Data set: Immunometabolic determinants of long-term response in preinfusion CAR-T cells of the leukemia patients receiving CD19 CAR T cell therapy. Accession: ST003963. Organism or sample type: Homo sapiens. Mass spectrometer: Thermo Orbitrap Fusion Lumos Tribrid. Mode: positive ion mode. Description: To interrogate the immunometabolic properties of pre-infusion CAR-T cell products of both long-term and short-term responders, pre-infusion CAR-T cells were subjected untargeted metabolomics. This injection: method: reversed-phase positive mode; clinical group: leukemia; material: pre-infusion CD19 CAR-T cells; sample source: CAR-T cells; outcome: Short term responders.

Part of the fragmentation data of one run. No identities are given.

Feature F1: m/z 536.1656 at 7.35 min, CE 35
73.0467  13.2, 91.0572  9.7
149.0448  28.7, 167.0553  14.6
221.0844  5.3, 225.0429  5.9
281.0513  33.8, 283.0309  8.8
299.0621  100.0, 344.9768  18.2
359.0294  8.1, 415.0371  15.8
503.1081  26.6, 519.1396  10.0

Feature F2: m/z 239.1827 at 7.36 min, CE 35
55.0541  4.9, 75.0259  61.6
77.0415  2.6, 81.0697  4.5
93.0365  100.0, 115.0572  15.7
116.0524  13.5, 129.0729  6.0
133.0677  6.5, 143.0886  2.5
157.1043  2.5, 163.1480  2.6
169.1043  3.6, 239.1828  17.7

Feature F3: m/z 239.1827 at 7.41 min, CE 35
55.0542  4.8, 75.0260  60.7
81.0698  4.8, 93.0366  100.0
95.0854  3.4, 115.0573  15.3
116.0526  17.5, 129.0730  6.4
133.0679  5.9, 143.0886  3.3
155.0888  3.9, 157.1044  3.3
169.1043  3.2, 239.1830  19.1

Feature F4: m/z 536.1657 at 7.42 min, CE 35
73.0466  13.0, 91.0571  7.7
149.0448  28.5, 167.0552  17.8
223.0640  5.4, 225.0430  9.9
281.0512  40.8, 283.0312  5.3
299.0621  100.0, 344.9768  22.4
359.0288  9.7, 415.0372  26.0
503.1081  28.7, 519.1398  9.4

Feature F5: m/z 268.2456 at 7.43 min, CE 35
59.0310  28.2, 61.0103  11.0
73.0467  23.7, 75.0260  36.1
77.0416  33.0, 79.0209  9.5
91.0572  31.2, 93.0365  33.8
105.0729  11.4, 119.0886  4.4
136.0617  100.0, 227.2187  11.1
245.2298  25.0, 268.2460  5.5

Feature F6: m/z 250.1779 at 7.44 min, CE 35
66.0089  3.2, 94.9901  3.2
98.9841  5.6, 112.1199  3.2
229.0014  4.5, 250.1779  100.0

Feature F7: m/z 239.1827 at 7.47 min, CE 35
55.0542  5.9, 75.0260  58.3
81.0698  4.2, 93.0366  100.0
95.0854  3.6, 115.0573  15.3
116.0526  15.5, 119.0523  3.1
129.0731  7.2, 133.0679  5.0
143.0887  3.3, 157.1043  3.3
221.1724  3.3, 239.1831  20.4

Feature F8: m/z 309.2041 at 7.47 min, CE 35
78.0277  3.1, 80.9508  4.6
81.9484  3.7, 103.9043  3.5
123.0807  7.4, 136.0618  5.8
272.2010  3.4, 291.1949  6.7
309.2047  100.0

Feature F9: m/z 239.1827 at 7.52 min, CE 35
55.0542  8.3, 75.0260  62.7
81.0697  4.8, 93.0365  100.0
95.0855  3.9, 115.0573  15.2
116.0525  15.8, 119.0522  3.8
129.0731  7.5, 133.0679  5.4
155.0888  3.7, 157.1044  3.6
169.1042  3.8, 239.1830  22.3

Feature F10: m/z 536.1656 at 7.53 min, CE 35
73.0466  9.1, 91.0572  6.9
149.0448  29.1, 167.0553  18.8
221.0845  7.3, 239.0951  6.0
281.0514  37.2, 283.0304  6.6
299.0621  100.0, 344.9768  23.8
359.0292  9.2, 415.0378  21.0
503.1090  29.1, 519.1395  10.9

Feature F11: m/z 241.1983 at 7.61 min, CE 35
55.0543  1.8, 59.0311  2.1
67.0540  1.8, 75.0260  81.4
77.0228  2.2, 77.0416  1.8
93.0365  100.0, 95.0334  2.7
95.0855  2.2, 115.0572  5.7
116.0525  5.6, 119.0522  2.1
213.1671  6.8, 241.1987  44.3

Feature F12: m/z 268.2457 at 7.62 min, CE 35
59.0311  29.6, 61.0103  12.7
73.0467  22.3, 75.0260  37.5
77.0416  29.4, 79.0209  6.7
91.0573  30.1, 93.0365  41.4
105.0730  13.8, 119.0887  5.2
136.0618  100.0, 227.2191  11.5
245.2299  27.3, 268.2470  4.7

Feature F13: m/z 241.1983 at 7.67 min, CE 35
55.0541  1.7, 59.0311  2.3
75.0259  77.1, 77.0416  1.9
81.0698  2.8, 93.0364  100.0
93.0699  2.0, 95.0331  1.6
115.0572  11.0, 116.0525  7.8
119.0522  2.2, 129.0730  1.8
213.1671  6.1, 241.1986  43.6

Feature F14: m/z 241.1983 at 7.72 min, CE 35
55.0542  2.6, 59.0311  2.0
62.9896  1.6, 69.0698  1.5
75.0259  63.9, 77.0415  3.1
93.0365  100.0, 95.0855  2.4
115.0572  8.3, 116.0525  16.5
119.0522  3.0, 213.1670  6.3
223.1874  1.8, 241.1986  40.8

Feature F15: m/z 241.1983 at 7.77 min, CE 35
59.0310  1.8, 75.0260  58.8
77.0416  1.9, 81.0698  2.2
93.0365  100.0, 95.0853  1.8
109.1011  2.0, 111.0471  1.7
115.0572  9.5, 116.0525  18.1
119.0523  2.1, 213.1672  6.3
223.1880  2.0, 241.1987  43.3

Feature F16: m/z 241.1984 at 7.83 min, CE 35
55.0542  1.6, 59.0310  2.0
62.9896  1.5, 67.0542  1.4
75.0259  75.4, 77.0415  2.4
93.0364  100.0, 115.0572  8.7
116.0524  6.6, 119.0522  2.6
129.0730  2.5, 130.9661  1.3
213.1670  7.8, 241.1985  41.3

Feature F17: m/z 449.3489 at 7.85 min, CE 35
74.0962  100.0, 376.2596  6.0
449.3491  13.6

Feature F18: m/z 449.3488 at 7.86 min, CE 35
74.0962  100.0, 75.0996  16.9
377.2628  6.1

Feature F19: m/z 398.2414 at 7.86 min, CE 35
178.2864  1.5, 398.2417  100.0

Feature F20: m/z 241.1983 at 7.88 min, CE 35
59.0311  2.8, 62.9896  1.4
75.0259  76.8, 77.0415  1.9
81.0696  1.3, 93.0365  100.0
95.0158  1.8, 95.0854  1.8
115.0572  8.7, 116.0525  5.4
119.0522  2.6, 129.0729  1.6
213.1670  6.0, 241.1986  43.1

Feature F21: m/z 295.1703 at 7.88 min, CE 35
62.9557  1.9, 75.0259  2.1
80.9478  2.6, 81.0696  2.0
90.9765  3.5, 93.0365  2.4
125.0303  1.8, 246.2247  1.8
277.2165  2.0, 295.1705  100.0

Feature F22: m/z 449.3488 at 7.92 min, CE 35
74.0963  100.0, 184.8837  2.0
239.1207  2.1, 376.2594  11.8
449.3491  14.2

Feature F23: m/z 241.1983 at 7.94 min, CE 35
55.0541  1.4, 59.0310  2.7
61.0103  1.5, 62.9896  1.7
75.0259  83.3, 77.0416  2.4
93.0365  100.0, 95.0854  1.9
115.0572  8.6, 116.0525  7.3
119.0523  2.4, 213.1671  6.4
223.1880  2.2, 241.1986  42.2

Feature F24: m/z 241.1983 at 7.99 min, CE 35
55.0542  1.3, 62.9896  1.7
75.0260  59.1, 77.0416  2.3
83.0854  1.2, 93.0365  100.0
111.0474  1.2, 115.0572  5.8
116.0525  18.2, 119.0523  1.8
129.0731  1.7, 213.1671  5.2
223.1880  1.6, 241.1986  36.4

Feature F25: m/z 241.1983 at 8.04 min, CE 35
55.0542  1.2, 59.0310  1.2
62.9895  2.4, 75.0259  63.5
77.0416  2.2, 93.0365  100.0
95.0159  1.3, 95.0853  1.8
115.0572  6.3, 116.0525  18.6
119.0522  2.1, 213.1671  5.1
223.1880  1.4, 241.1985  39.5

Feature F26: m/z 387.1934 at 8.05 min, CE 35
71.0492  5.2, 83.0492  9.8
101.0598  4.3, 147.1170  2.2
175.0157  74.2, 181.0264  1.2
227.0473  4.4, 231.0785  7.9
275.0683  12.3, 331.1310  100.0
387.1935  28.0

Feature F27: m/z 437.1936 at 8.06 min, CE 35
303.1209  2.7, 437.1941  100.0

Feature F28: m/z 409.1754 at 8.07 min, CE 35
178.2837  2.1, 409.1757  100.0

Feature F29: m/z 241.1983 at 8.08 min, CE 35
59.0310  1.7, 62.9895  1.9
75.0259  61.2, 77.0416  2.2
93.0365  100.0, 111.0470  1.6
115.0572  5.8, 116.0525  19.3
119.0522  1.3, 129.0729  1.6
213.1670  4.4, 223.1881  1.4
241.1986  34.4

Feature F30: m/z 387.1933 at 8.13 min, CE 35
71.0491  5.2, 83.0491  10.6
101.0599  3.5, 105.0702  1.4
147.1170  1.9, 175.0156  69.0
181.0264  2.1, 227.0470  4.4
231.0783  7.0, 275.0682  11.1
331.1308  100.0, 387.1934  30.6
